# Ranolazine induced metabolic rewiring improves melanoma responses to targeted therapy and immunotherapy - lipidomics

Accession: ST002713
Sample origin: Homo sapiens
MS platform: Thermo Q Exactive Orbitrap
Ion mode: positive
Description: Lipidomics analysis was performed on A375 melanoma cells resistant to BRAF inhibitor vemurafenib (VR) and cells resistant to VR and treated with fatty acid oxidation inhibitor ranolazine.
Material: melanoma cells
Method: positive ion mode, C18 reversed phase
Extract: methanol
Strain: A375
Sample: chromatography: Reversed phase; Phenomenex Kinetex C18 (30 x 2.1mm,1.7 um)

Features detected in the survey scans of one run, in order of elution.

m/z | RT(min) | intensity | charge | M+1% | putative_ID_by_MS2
846.668 | 2.97 | 6.5e6 | 1 | 50 |
811.667 | 2.97 | 5.3e6 | 1 | 55 |
785.652 | 2.97 | 3.0e6 | 1 | 50 |
796.620 | 2.97 | 2.9e6 | 1 | 48 |
728.558 | 2.97 | 2.8e6 | 1 | 44 |
838.629 | 2.97 | 1.8e6 | 1 | 50 |
822.634 | 2.97 | 1.3e6 | 1 | 56 | PC O-40:5, C48H88NO7P [M+H]+
758.604 | 2.97 | 1.1e6 | - | - |
734.605 | 2.97 | 9.2e5 | 1 | 39 |
905.731 | 2.97 | 6.2e5 | 1 | 61 |
740.556 | 2.97 | 3.9e5 | 1 | 45 |
874.653 | 2.97 | 3.7e5 | - | - |
919.747 | 2.97 | 3.5e5 | 1 | 63 |
746.569 | 2.99 | 4.8e7 | 1 | 45 |
814.631 | 2.99 | 1.2e7 | 1 | 52 | PC 38:2, C46H88NO8P [M+H]+
778.573 | 2.99 | 5.5e6 | 1 | 53 |
537.536 | 2.99 | 1.8e6 | - | - |
872.685 | 2.99 | 8.6e5 | 1 | 59 |
595.588 | 2.99 | 8.1e5 | - | - |
864.648 | 2.99 | 7.3e5 | 1 | 54 | PC 42:5, C50H90NO8P [M+H]+
1134.788 | 2.99 | 5.8e5 | 1 | 70 |
777.617 | 2.99 | 5.5e5 | - | - |
1499.120 | 2.99 | 3.1e5 | - | - |
799.669 | 3.01 | 3.0e6 | 1 | 50 | SM 41:2;O2, C46H91N2O6P [M+H]+
802.631 | 3.01 | 2.5e6 | 1 | 45 |
796.581 | 3.01 | 2.0e6 | 1 | 52 |
605.549 | 3.01 | 2.0e6 | 1 | 43 |
782.648 | 3.01 | 7.5e5 | 1 | 53 |
660.578 | 3.01 | 6.2e5 | 1 | 47 | C38H78NO7+
558.509 | 3.01 | 4.7e5 | 1 | 42 |
625.539 | 3.01 | 3.9e5 | - | - |
772.621 | 3.03 | 5.3e6 | - | - |
748.618 | 3.03 | 3.9e6 | 1 | 42 |
754.571 | 3.03 | 2.1e6 | 1 | 44 |
704.554 | 3.03 | 1.6e6 | 1 | 36 |
566.551 | 3.03 | 1.4e6 | 1 | 43 | Cer 36:1;O2, C36H71NO3 [M+H]+
972.734 | 3.03 | 1.3e6 | 1 | 56 |
548.540 | 3.03 | 1.3e6 | 1 | 37 | Cer 36:1;O2, C36H71NO3 [M+H-H2O]+
840.647 | 3.03 | 1.3e6 | 1 | 52 |
808.666 | 3.03 | 9.0e5 | - | - |
